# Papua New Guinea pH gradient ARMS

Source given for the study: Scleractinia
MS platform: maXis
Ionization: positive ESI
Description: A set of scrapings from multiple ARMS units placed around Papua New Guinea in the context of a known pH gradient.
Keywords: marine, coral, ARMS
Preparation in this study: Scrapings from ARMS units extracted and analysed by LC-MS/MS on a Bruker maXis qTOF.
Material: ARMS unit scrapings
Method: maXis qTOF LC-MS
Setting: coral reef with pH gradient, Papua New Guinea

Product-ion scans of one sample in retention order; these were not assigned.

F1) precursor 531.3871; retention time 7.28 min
495.342:999 531.390:623 496.344:222 308.966:118 495.805:118 372.260:116 497.358:114 411.284:112 525.096:106 209.118:104 428.799:104 262.911:99 205.148:97 251.047:97 394.169:97 350.870:93 431.391:91 327.212:89

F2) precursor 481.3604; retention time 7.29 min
481.364:999 329.243:541 397.315:351 341.243:296 479.236:282 398.313:272 314.254:258 247.199:227 205.082:220 137.136:217 175.107:217 359.238:203 158.961:200 298.935:200 254.004:193 379.287:190 123.085:179 478.307:179

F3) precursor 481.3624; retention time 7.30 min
329.246:999 397.310:533 191.101:414 175.106:399 330.247:352 313.251:344 398.310:274 244.177:176 243.170:173 395.162:163 280.900:160 341.233:158 343.233:140 464.361:137 117.071:135 192.105:135 209.118:135 287.145:135

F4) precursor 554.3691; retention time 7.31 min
554.374:999 495.527:277 452.185:241 537.298:241 123.045:219 195.092:200 277.206:200 434.195:200 511.347:200 551.432:200 264.939:193 201.092:190 289.290:190 473.173:190 173.095:186 181.101:186 300.914:186 362.159:186

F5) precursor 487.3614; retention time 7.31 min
487.363:999 200.962:136 311.258:123 277.163:80 362.159:80 187.943:76 116.069:70 194.112:67 217.111:66 405.804:66 360.147:64 132.982:63 376.180:63 393.822:63 437.195:61 422.170:60 391.180:57 237.110:56

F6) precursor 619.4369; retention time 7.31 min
619.440:999 481.371:125 278.922:86 283.126:79 370.941:77 325.174:72 128.953:71 167.143:71 220.933:71 155.090:70 298.110:70 335.184:68 390.256:68 367.114:67 482.378:64 290.103:63 300.234:63 321.117:63

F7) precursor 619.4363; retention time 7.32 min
619.443:999 481.354:115 481.368:115 482.361:105 330.914:86 554.346:84 561.463:83 323.131:80 348.893:80 554.866:77 262.914:71 245.119:70 389.339:70 602.453:67 146.101:65 196.942:65 497.348:65 617.423:65

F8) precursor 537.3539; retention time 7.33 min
537.358:999 327.228:168 477.333:167 495.176:124 184.080:113 535.131:113 293.240:111 161.092:105 109.102:103 247.174:103 471.169:103 231.174:101 468.323:101 306.159:100 359.149:100 476.420:100 478.336:100 211.172:96

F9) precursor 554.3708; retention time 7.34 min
554.363:999 336.931:366 552.399:222 494.158:203 421.307:200 217.929:194 367.285:178 253.155:175 177.129:172 384.895:169 289.073:166 165.157:164 186.100:164 262.921:161 145.100:155 246.189:155 425.102:155 377.230:153

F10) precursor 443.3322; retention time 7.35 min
443.335:999 135.111:125 226.185:121 305.164:121 246.964:104 199.017:102 190.019:99 269.215:95 220.935:93 441.310:89 117.094:87 146.094:83 435.202:83 292.157:82 201.154:78 224.085:74 265.065:74 181.092:64

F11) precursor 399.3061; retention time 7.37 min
399.307:999 217.104:147 147.118:114 242.912:112 221.202:104 194.934:100 129.986:93 129.068:91 160.054:91 321.252:88 253.158:86 137.140:85 143.079:71 288.133:66 213.047:60 303.116:60 199.121:59 287.123:57

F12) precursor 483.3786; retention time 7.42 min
483.379:999 481.360:133 345.183:129 359.255:107 245.138:101 298.883:93 363.314:92 175.950:90 368.897:81 175.030:80 369.107:78 233.115:75 481.273:72 198.975:70 329.238:69 354.870:67 191.101:66 241.027:66

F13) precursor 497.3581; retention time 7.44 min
497.360:999 345.239:599 346.239:209 495.345:188 347.252:63 226.946:54 104.107:45 479.347:45 287.232:44 429.294:41 306.281:40 217.189:40 173.076:39 355.316:37 372.256:37 478.320:37 356.262:35 243.182:34

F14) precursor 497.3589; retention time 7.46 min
497.360:999 345.238:500 346.244:177 158.964:115 495.348:79 355.265:62 479.341:53 327.220:52 328.187:44 356.278:42 264.158:40 329.241:40 249.142:40 310.169:40 202.094:37 258.188:37 190.134:37 295.141:35

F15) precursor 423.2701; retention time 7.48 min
423.275:999 288.915:285 270.189:164 421.271:157 395.227:154 317.247:149 265.174:144 421.353:144 355.278:134 421.319:128 227.176:123 331.219:123 220.934:121 158.965:118 196.054:118 226.954:116 365.334:116 379.172:116

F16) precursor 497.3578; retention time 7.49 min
497.361:999 345.238:527 346.243:175 355.254:98 495.344:97 495.437:79 328.234:61 158.965:58 229.007:56 355.219:55 107.970:52 411.277:52 479.361:52 288.096:51 191.099:49 356.264:49 341.182:48 205.118:46

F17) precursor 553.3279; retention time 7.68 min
553.327:999 336.219:148 413.306:141 518.309:139 299.165:137 205.119:135 483.343:130 250.177:124 475.252:124 550.431:124 191.184:122 95.086:119 492.372:119 184.074:115 191.148:115 358.855:115 254.124:113 339.203:113

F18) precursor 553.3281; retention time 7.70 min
553.328:999 133.108:59 551.263:59 550.303:56 220.932:55 550.636:55 217.162:53 350.866:52 365.213:52 170.125:51 194.931:51 381.949:49 518.776:48 495.335:46 154.125:45 221.116:45 488.788:43 491.162:43

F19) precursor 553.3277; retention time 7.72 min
553.327:999 278.891:128 421.204:126 498.835:126 194.933:115 509.268:111 332.946:105 401.237:103 466.296:101 551.236:101 299.197:98 192.954:94 193.832:90 550.346:86 347.199:84 350.895:84 444.862:84 113.061:80

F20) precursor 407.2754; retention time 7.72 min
407.273:999 295.152:280 281.175:203 182.931:148 123.082:143 135.113:143 198.916:139 170.044:137 265.135:130 172.116:121 230.189:121 100.109:119 149.021:112 121.101:99 347.222:97 253.078:95 273.174:95 173.086:93

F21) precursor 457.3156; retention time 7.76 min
457.319:999 95.086:225 262.930:212 216.966:200 371.224:184 410.894:181 396.186:178 455.320:178 362.169:175 412.226:175 387.268:172 313.203:169 342.163:162 123.040:156 132.996:156 295.199:153 138.146:150 455.166:140

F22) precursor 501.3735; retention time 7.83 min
501.377:999 158.959:144 357.165:96 367.194:85 262.919:83 299.197:80 374.214:80 415.190:77 331.242:74 435.175:71 373.194:66 233.113:64 464.313:64 499.368:64 278.902:63 227.948:60 391.239:55 292.978:54

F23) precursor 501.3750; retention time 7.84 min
501.375:999 373.339:203 261.187:193 211.140:183 321.159:183 435.219:183 299.196:170 271.175:164 346.232:164 249.114:160 300.206:157 357.119:147 435.796:138 270.225:134 439.539:134 377.098:131 153.123:121 226.950:121

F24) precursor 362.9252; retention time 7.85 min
158.961:999 361.238:904 361.162:455 294.167:442 235.106:374 107.088:367 306.256:367 324.165:353 182.996:347 361.263:312 227.044:285 263.134:285 226.953:278 338.232:265 90.979:251 171.110:245 187.007:245 319.215:231

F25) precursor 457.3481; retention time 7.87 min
457.346:999 253.151:147 171.071:124 349.212:116 177.121:112 161.128:95 347.211:95 205.070:89 323.120:89 397.153:87 158.965:85 436.174:83 123.115:79 416.281:70 357.168:64 455.253:62 444.069:60 350.254:58

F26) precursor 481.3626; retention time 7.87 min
481.365:999 349.209:402 327.219:267 479.338:243 307.983:239 313.269:235 163.148:231 409.149:223 347.192:187 177.121:183 191.111:183 329.242:183 360.232:183 309.171:175 407.411:175 337.157:171 479.225:159 443.310:151

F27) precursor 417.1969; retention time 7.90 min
349.210:999 350.215:263 415.321:179 351.223:176 175.968:157 401.309:157 414.330:142 119.084:128 150.129:113 151.130:109 415.287:109 325.285:99 220.933:97 209.071:89 414.375:89 343.188:77 149.024:72 381.257:65

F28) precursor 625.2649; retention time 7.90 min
625.268:999 565.248:339 622.393:253 521.258:242 607.256:233 538.257:212 623.377:176 351.216:156 349.213:151 566.248:149 350.212:135 343.196:115 451.217:113 567.307:111 623.482:111 237.116:109 466.242:109 237.186:106

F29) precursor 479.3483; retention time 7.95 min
479.351:999 327.229:639 328.233:178 461.345:56 462.369:45 218.147:43 257.184:43 313.252:43 118.973:42 153.824:41 187.083:40 220.930:39 191.107:39 307.216:39 173.079:37 175.106:37 311.237:37 325.227:36

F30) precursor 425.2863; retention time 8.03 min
425.284:999 220.932:235 214.164:141 189.007:136 239.183:123 237.110:121 327.313:118 185.119:110 295.149:110 109.098:107 230.879:105 298.090:103 171.001:94 343.189:92 233.088:89 331.224:89 267.218:85 383.051:80
